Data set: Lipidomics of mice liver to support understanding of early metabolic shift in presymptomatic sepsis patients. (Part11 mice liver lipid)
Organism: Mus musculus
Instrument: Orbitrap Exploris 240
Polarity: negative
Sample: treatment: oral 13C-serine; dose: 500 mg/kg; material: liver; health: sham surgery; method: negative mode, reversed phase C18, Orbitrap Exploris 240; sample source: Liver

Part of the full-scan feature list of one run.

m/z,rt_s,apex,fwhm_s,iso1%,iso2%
822.577,752,6.1e4,12,56,-
1038.230,753,2.3e5,11,54,23
968.581,754,6.8e4,19,45,-
829.643,755,1.1e5,13,59,23
756.554,756,1.1e5,12,53,-
1030.552,756,6.2e4,17,-,-
502.859,760,1.9e5,158,-,-
456.862,762,6.4e4,128,-,-
1011.201,763,1.8e5,12,-,-
1003.170,763,1.4e5,12,72,-
1080.188,763,1.2e5,13,-,-
1081.170,764,2.0e5,11,-,-
1013.199,764,1.5e5,11,58,34
1084.164,764,9.8e4,13,46,-
278.908,764,7.0e4,52,-,-
440.889,765,3.6e5,179,-,-
1079.187,766,1.4e5,12,-,-
1028.190,766,7.8e4,10,-,-
1092.060,766,6.1e4,11,65,66
1001.171,766,1.2e5,12,97,-
1005.169,766,6.2e4,10,-,-
794.570,767,2.8e5,13,56,20
1012.201,767,1.5e5,12,-,-
570.846,768,1.7e5,129,-,-
628.806,769,6.0e4,24,-,-
486.882,771,6.3e4,80,-,-
610.541,776,1.4e5,13,44,20
818.570,776,1.0e5,15,56,-
600.513,777,6.7e4,11,-,-
882.622,779,1.7e5,15,59,-
1102.089,780,8.6e4,7,67,58
303.939,780,7.5e4,30,-,-
1100.089,780,6.3e4,7,95,-
220.814,781,6.5e4,36,-,-
299.866,781,6.0e4,153,-,-
1081.171,783,2.8e5,9,87,81
1001.171,783,1.5e5,7,93,104
966.195,783,3.6e5,7,94,-
1028.192,783,2.0e5,6,79,85
875.145,783,1.6e5,7,-,-
1013.200,783,8.6e4,8,61,-
1143.139,783,6.8e4,6,80,-
728.559,784,2.9e5,7,49,15
877.144,784,1.0e5,7,-,-
749.499,786,1.7e5,5,48,-
321.904,786,1.1e5,131,-,-
680.515,786,6.4e4,5,-,-
681.511,787,2.6e5,5,43,-
752.340,787,2.5e5,5,43,93
753.473,787,2.1e5,5,48,17
762.369,787,9.7e4,5,39,84
756.336,787,9.5e4,5,47,-
1116.211,787,7.4e4,4,-,-
1118.209,787,6.8e4,3,-,-
671.484,787,6.6e4,4,-,-
265.148,787,6.2e4,7,-,-
296.882,787,6.0e4,131,-,-
1230.203,787,7.1e4,3,-,-
607.328,788,2.6e5,6,42,-
593.122,789,2.0e5,4,51,44
277.184,789,6.7e4,10,-,-
794.570,789,2.0e5,4,-,-
1177.178,789,1.3e5,3,-,-
1184.124,790,2.6e5,6,-,-
339.200,790,2.3e5,12,-,-
1182.206,790,1.4e5,5,115,-
1219.216,791,3.7e5,5,102,-
1125.269,791,3.3e5,5,-,-
1240.137,791,2.7e5,5,-,-
800.624,791,2.5e5,3,-,-
1238.222,791,2.4e5,4,-,-
1202.138,791,2.0e5,5,89,72
1198.187,791,1.9e5,5,-,-
1153.186,791,1.7e5,5,-,-
1238.138,791,1.6e5,6,-,-
1114.249,791,1.5e5,5,-,-
566.835,791,1.5e5,6,-,-
248.900,791,1.5e5,162,-,-
884.638,791,1.3e5,6,-,-
201.071,791,3.4e5,5,-,-
297.047,791,3.4e5,4,-,-
325.184,791,3.2e5,28,-,-
926.609,791,3.2e5,5,57,-
288.936,791,3.0e5,175,-,-
311.169,791,2.8e5,68,-,-
1199.187,791,2.7e5,5,78,-
1213.252,791,2.7e5,5,80,106
1142.154,791,2.5e5,5,-,-
227.494,791,2.4e5,4,-,-
297.153,791,2.1e5,5,-,-
1143.236,791,1.9e5,5,90,93
638.834,791,1.8e5,5,-,-
1211.260,791,1.8e5,5,-,-
1226.149,791,1.5e5,5,115,-
259.934,791,1.4e5,31,-,-
1141.236,791,1.3e5,5,-,-
812.541,792,2.9e5,3,-,-
803.105,792,2.8e5,3,69,55
372.901,792,2.5e5,180,-,-
1185.124,792,2.4e5,4,-,-
